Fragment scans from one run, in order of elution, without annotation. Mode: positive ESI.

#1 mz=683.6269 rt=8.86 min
strong (>30%): 59.0633 383.3164 384.3192 409.3303 410.3347 578.5201
medium (5-30%): 341.3037 411.3471 412.3491 437.3658 438.3651 550.4909 577.5217 607.5620
weak (<5%): 265.2533 267.2708 285.2780 381.3038 549.4884 665.6584 681.4270

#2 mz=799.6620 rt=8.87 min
strong (>30%): 781.6700 799.6570
medium (5-30%): 184.0731 264.2710 601.6075 618.5977 619.6174 739.5078
weak (<5%): 265.2714 265.2914 282.2819 338.1974 355.3678 637.6486 679.4927 679.5128 739.5392 739.5756 740.5200 750.6096 781.6130 782.6925

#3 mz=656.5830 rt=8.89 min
strong (>30%): 383.3144 551.4995 656.5780
medium (5-30%): 355.2849
weak (<5%): 239.2358 341.3053 369.2978 411.3470 579.5301 647.5566

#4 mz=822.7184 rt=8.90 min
strong (>30%): 822.7103
medium (5-30%): 195.0352 264.2679 642.6565
weak (<5%): 116.9695 184.0708 196.0388 197.0419 252.2663 282.2775 292.2995 521.3821 523.4001 525.4149 549.4675 575.4782 601.4944 603.5306 605.5480 630.6467 640.6153 644.6630 660.6613 763.6298 787.6783 805.6694 820.0498

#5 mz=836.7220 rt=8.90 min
strong (>30%): 521.4591 537.4196 545.4542 547.4712 549.4905 575.4980 651.5315 777.5854 801.6970 819.6945
medium (5-30%): 184.0760 211.0278 264.2679 493.3932 519.4359 523.4637 563.4271 564.4788 565.4797 573.4762 577.5098 603.5275 653.5976 738.6049 777.5357 787.6501 818.6946 822.6308

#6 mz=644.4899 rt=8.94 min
strong (>30%): 609.5677
medium (5-30%): 341.3046 342.3083 343.3112 607.5653 608.5674
weak (<5%): 627.5807

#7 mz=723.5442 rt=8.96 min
strong (>30%): 663.5189 723.5416
medium (5-30%): 323.2257
weak (<5%): 59.0627 341.2367 341.3049 379.2435 397.2600 603.5134 607.4952 706.5016 721.2225

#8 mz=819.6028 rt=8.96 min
strong (>30%): 195.0355
medium (5-30%): 184.0731
weak (<5%): 116.9675 185.0759 634.5814 640.6211 802.6739

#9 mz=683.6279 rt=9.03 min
strong (>30%): 59.0632 683.6206
medium (5-30%): 383.3154 384.3181 409.3316 410.3334 578.5206
weak (<5%): 577.5148 666.5718

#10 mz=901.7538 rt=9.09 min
strong (>30%): 843.7245 866.7399 884.7499 901.7526
medium (5-30%): 184.0728 686.6765 704.6871 716.6642
weak (<5%): 59.0633 320.3295 602.5241 674.6780 722.7001

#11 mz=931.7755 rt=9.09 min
strong (>30%): 873.7072 931.7889
medium (5-30%): 604.5380 631.4905 632.4950 896.7405
weak (<5%): 59.0628 184.0737 253.0893 293.2110 294.2151 602.5209 603.5328 613.4761 614.4841 746.7051 832.6771 844.6752 872.7050 878.7353 880.7434 914.7484

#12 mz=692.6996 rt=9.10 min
strong (>30%): 577.5168 692.6978
medium (5-30%): 59.0628
weak (<5%): 616.6362 634.6299 634.6552 647.4317 647.4578 675.6434 690.4626

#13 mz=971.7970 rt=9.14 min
strong (>30%): 872.7067 971.8034
medium (5-30%): 184.0738
weak (<5%): 911.6537

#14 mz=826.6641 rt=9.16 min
strong (>30%): 646.6296 808.6783 826.6698
medium (5-30%): 264.2690 599.4970 628.6040
weak (<5%): 184.0736 278.2846 527.3785 601.5280 616.5932 628.6446 630.6079 685.6219 711.6260 762.6224 766.5027 809.5883 809.6165 809.6523

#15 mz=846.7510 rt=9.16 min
strong (>30%): 184.0730 661.6104
medium (5-30%): 185.0760 705.6636 788.6120 811.6811 829.6901 843.9677
weak (<5%): 125.0001 631.6193 649.6288 704.6588

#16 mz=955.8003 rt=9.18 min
strong (>30%): 955.7993
medium (5-30%): 184.0727 761.5841 872.7016 895.6900 897.7092
weak (<5%): 59.0631 505.3388 590.4479 712.6235 727.4954 760.5906 761.6473 836.5983 856.7029 873.7211 875.6829 896.7042 896.7410 937.8235 952.7169

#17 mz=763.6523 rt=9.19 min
strong (>30%): 184.0736 763.6485
medium (5-30%): 59.0632 185.0756 310.3105 339.2920 746.5666
weak (<5%): 125.0007 186.0775 461.3778 466.3876 491.4001 492.4009 576.4857 578.5116 578.5349 646.6485 728.5444 761.2485

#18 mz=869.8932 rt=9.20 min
strong (>30%): 184.0737 810.6046 844.6785 851.7488 866.6584
medium (5-30%): 664.6320 686.6168 689.6951 807.6094 811.6671 835.6166 843.7341 845.6738 848.6996 865.7090 867.6641 867.7235
weak (<5%): 146.9811 292.3019 504.3414 613.4827 683.5959 711.6297 806.6416 836.6208 847.6794 847.7031 866.7442

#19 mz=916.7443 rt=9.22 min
strong (>30%): 858.6918 881.7551
medium (5-30%): 184.0736 599.5026 601.5179 603.5295 617.5115 899.7653
weak (<5%): 339.2892 619.5229 863.7399 872.7045

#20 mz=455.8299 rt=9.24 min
strong (>30%): 321.2102 455.8327
medium (5-30%): 339.2220 407.3196
weak (<5%): 86.0983 163.0150

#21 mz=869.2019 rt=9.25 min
strong (>30%): 184.0739 809.6022 843.7278 846.6940 847.6964 848.6967 865.7123 866.6553
medium (5-30%): 146.9809 578.5238 579.5187 663.6287 682.6434 683.5843 685.6127 686.6060 688.6957 711.6315 806.6382 810.6093 833.7507 835.6219 844.6829 845.6626 850.7556 851.7556 864.6359 864.6927

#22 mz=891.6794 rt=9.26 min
strong (>30%): 856.7440 891.6841
medium (5-30%): 504.3435 573.4870 574.4883 575.5010 576.5052 590.4538 600.5051 601.5177 602.5188 874.7547
weak (<5%): 577.5156 578.5184 599.5005 604.5374 689.6419 707.5018 838.7356 855.7383 872.7045

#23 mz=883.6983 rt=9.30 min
strong (>30%): 872.7073 883.7028
medium (5-30%): 184.0734 711.6223 835.6169
weak (<5%): 689.6424 873.7101

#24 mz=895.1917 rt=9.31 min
strong (>30%): 711.6225 835.6164 836.6182
medium (5-30%): 146.9816 689.6404 690.6450 712.6296 895.1905
weak (<5%): 184.0724 467.2529 859.7593 891.8168

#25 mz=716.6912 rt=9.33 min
strong (>30%): 59.0632 716.6896
weak (<5%): 339.2853 378.2741 575.5019 601.5087 601.5306 605.5479 714.3796

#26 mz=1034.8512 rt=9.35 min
strong (>30%): 1016.8415 1034.8435
medium (5-30%): 574.5501 592.5667 894.6874
weak (<5%): 262.2528 264.2677 572.5377 590.5436 974.6519

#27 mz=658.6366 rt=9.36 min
strong (>30%): 640.6237
medium (5-30%): 360.3525

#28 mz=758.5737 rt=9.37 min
strong (>30%): 758.5659
medium (5-30%): 100.1128 184.0721 578.5793 596.5978
weak (<5%): 101.1137 264.2698 265.2689 266.2785 281.0520 339.2867 367.3150 420.3168 429.0814 560.5231 560.5698 617.5817 676.5967 740.5828 740.6166 740.6465 756.1282

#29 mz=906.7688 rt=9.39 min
strong (>30%): 848.6974 871.7624
medium (5-30%): 59.0630 184.0737 429.0921 575.5016 577.5085 579.5255 588.5151 589.5061 603.5303 605.4750 607.5237 615.5108 629.5466 633.5052 689.6356 723.6439 808.6466 831.5921 847.7017 855.7314 872.6982 873.7126 889.7321 889.7698 894.6981 903.9033

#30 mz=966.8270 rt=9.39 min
strong (>30%): 948.8197 966.8239
medium (5-30%): 195.0361 264.2685 530.5261 548.5410 931.7731
weak (<5%): 566.5472 603.5355

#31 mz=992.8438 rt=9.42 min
strong (>30%): 974.8349 992.8410
medium (5-30%): 264.2682 548.5387
weak (<5%): 427.3061 530.5298 566.5438 574.5554

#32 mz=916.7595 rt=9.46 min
strong (>30%): 603.5326 617.5118 858.6885 881.7537 899.7610
medium (5-30%): 599.5024 601.5159 602.5222 615.4987 616.5002 618.5165 619.5234 863.7424
weak (<5%): 184.0727 261.2213 279.2336 339.2879 577.5117 597.4867 604.5407 645.5480 811.6844 821.4636 872.7093 898.7842

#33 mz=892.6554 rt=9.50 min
strong (>30%): 575.5027 577.5173 601.5173 603.5323 857.7557
medium (5-30%): 573.4852 593.5065 794.6853 839.7433 875.7706 892.6439
weak (<5%): 313.2747 339.2894 592.4990 605.5460 618.5170 619.5228 833.5956

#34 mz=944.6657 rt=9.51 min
strong (>30%): 886.7234
medium (5-30%): 184.0729 341.3053 359.3164 491.3729 569.3279 599.4993 601.5158 627.5255 799.6607 909.7839
weak (<5%): 339.2892 471.2262 483.3857 501.3965 531.4124 553.3007 625.4715 629.5522 761.6412 781.6257 798.6524 799.6912 844.6600 845.6694 909.8317 927.6255 927.8062

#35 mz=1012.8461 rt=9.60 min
strong (>30%): 594.5790 612.5898
medium (5-30%): 401.2883 427.3046 551.4990 566.5469 584.5612 640.6217 818.6186 977.8503 994.8547 995.8649
weak (<5%): 195.0358 265.2520 313.2724 373.2689 383.2829 391.2820 409.2930 429.3188 576.5684 622.6106

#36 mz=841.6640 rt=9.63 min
strong (>30%): 543.4399 544.4438 574.4911 599.5010 600.5076 602.5215 824.6847
medium (5-30%): 184.0738 337.2750 338.2782 519.4396 520.4425 541.4260 542.4321 545.4547 546.4599 569.4560 570.4579 571.4726 572.4771 573.4855 596.4764 597.4871 598.4915 601.5171 626.5246 806.6740 839.0054

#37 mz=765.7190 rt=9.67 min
strong (>30%): 466.3962 467.4084 468.4128 491.4094 492.4131 494.4282 550.4907 575.5016 576.5067 578.5217
medium (5-30%): 465.3940 493.4244 519.4398 520.4426 521.4545 522.4589 548.4742 549.4860 577.5156 604.5361 748.6481
weak (<5%): 263.2365 264.2391 463.3747 464.3794 547.4725 603.5314 763.2287

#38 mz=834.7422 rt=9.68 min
strong (>30%): 575.5016 577.5181 603.5323
medium (5-30%): 549.4871 817.6895
weak (<5%): 59.0635 88.0774 184.0736 535.4387 547.4698 561.4448

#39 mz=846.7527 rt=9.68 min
strong (>30%): 184.0735 661.6103 811.6782
medium (5-30%): 100.1132 631.6191 649.6313 829.6910
weak (<5%): 185.0774 788.6084

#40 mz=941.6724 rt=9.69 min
strong (>30%): 195.0362
medium (5-30%): 617.5177 923.8082 924.7648
weak (<5%): 116.9683 571.4711 596.4616 601.5190 602.5206 603.5289 604.5408 608.5528 618.5231 620.4715 626.5208 628.5302 641.5094 642.5161 743.7590 747.5800 747.6235 761.7338 769.6229 796.6036 824.6846 881.6013 881.6464 906.7820

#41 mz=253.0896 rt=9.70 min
strong (>30%): 59.0631 116.9684 195.0364
medium (5-30%): 134.9789 253.0896
weak (<5%): 88.9370 114.9521 152.9902

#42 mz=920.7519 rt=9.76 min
strong (>30%): 603.5332 920.7550
medium (5-30%): 467.3765 491.3719 575.5015 601.5170 605.5475 621.5347 775.6699 885.7889 903.7946
weak (<5%): 262.2288 465.3557 477.3939 479.4094 493.3886 501.3938 577.5173 604.5383 619.5332 620.5336 651.5449 735.6340 757.6318 763.6361 764.6359 861.6408 867.7761

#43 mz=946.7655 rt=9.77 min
strong (>30%): 946.7672
medium (5-30%): 491.3701 493.3882 501.3921 503.4074 601.5178 783.6497 790.6555 801.6810
weak (<5%): 262.2297 339.2898 465.3950 502.4045 505.4237 507.3665 599.5010 600.5063 603.5336 617.5156 629.5477 677.5599 761.6530 771.6151 789.6481 800.6722 846.6807 888.7292 911.8041

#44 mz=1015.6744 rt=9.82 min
strong (>30%): 821.6591
medium (5-30%): 429.3228 430.3243 1015.6849
weak (<5%): 195.0363 267.2674 268.2699 401.2922 402.2921 411.3116 985.7703

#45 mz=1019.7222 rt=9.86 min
strong (>30%): 195.0364 1019.7153
medium (5-30%): 116.9688

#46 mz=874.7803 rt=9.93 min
strong (>30%): 184.0742 689.6444
medium (5-30%): 100.1132 185.0765
weak (<5%): 186.0780 871.9132

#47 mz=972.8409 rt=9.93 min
strong (>30%): 873.7178 972.8369
medium (5-30%): 195.0362 196.0386 285.2455 313.2757 401.2934 509.4967 527.5071 537.5281 555.5375 603.5460 847.5461 872.7121 912.5835 923.7711 955.8152
weak (<5%): 239.2391 477.3564 517.4008 575.5024 577.5118 595.2513 624.4967 673.5269 827.7211 907.6510 955.7634

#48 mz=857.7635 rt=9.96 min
strong (>30%): 559.4698 560.4743 561.4874 562.4887 572.4716 586.4882 598.4896 600.5067 840.7095
medium (5-30%): 184.0734 261.2208 337.2756 557.4547 558.4579 571.4725 573.4885 574.4933 576.5067 584.4821 585.4833 587.5031 588.5049 597.4868 599.5015 601.5199 602.5203 822.7034
weak (<5%): 839.7194

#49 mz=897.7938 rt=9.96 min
strong (>30%): 599.4978 600.5029 602.5139 880.7396
medium (5-30%): 574.4869 575.4930 576.4962 597.4854 598.4891 601.5096 625.5097 626.5150 862.7283
weak (<5%): 263.2370 337.2737 338.2776 573.4863 596.4786 603.5282 624.5052 894.8749

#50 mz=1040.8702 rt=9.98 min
strong (>30%): 622.6161 640.6227 846.6902
medium (5-30%): 313.2749 339.2914 341.3069 427.3092 429.3217 577.5198 579.5365 612.5970 784.6710 860.8410 878.8521 1022.8814 1022.9144
weak (<5%): 184.0746 267.2672 401.2905 594.5812 595.5344 597.5432 604.5937 668.6499 767.6584 783.6431 784.6526 1023.8986

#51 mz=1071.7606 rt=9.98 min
strong (>30%): 195.0362 1071.7534
medium (5-30%): 116.9682 640.6241 654.6389 877.7306 1036.9083 1048.8944 1054.9254
weak (<5%): 620.6169 622.6091 630.6271 648.6387 849.6934 872.7308 1048.9276 1053.9254 1068.4149

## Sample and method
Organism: Mus musculus
Study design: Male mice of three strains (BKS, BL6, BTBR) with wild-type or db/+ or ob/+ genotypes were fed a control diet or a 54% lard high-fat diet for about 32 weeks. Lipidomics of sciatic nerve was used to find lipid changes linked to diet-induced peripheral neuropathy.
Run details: material: sciatic nerve; method: QTOF positive mode; strain: BL6 (C57BL/6J); genotype: wild type; time: 36 weeks of age; treatment: high-fat diet (54% kcal lard)
Project: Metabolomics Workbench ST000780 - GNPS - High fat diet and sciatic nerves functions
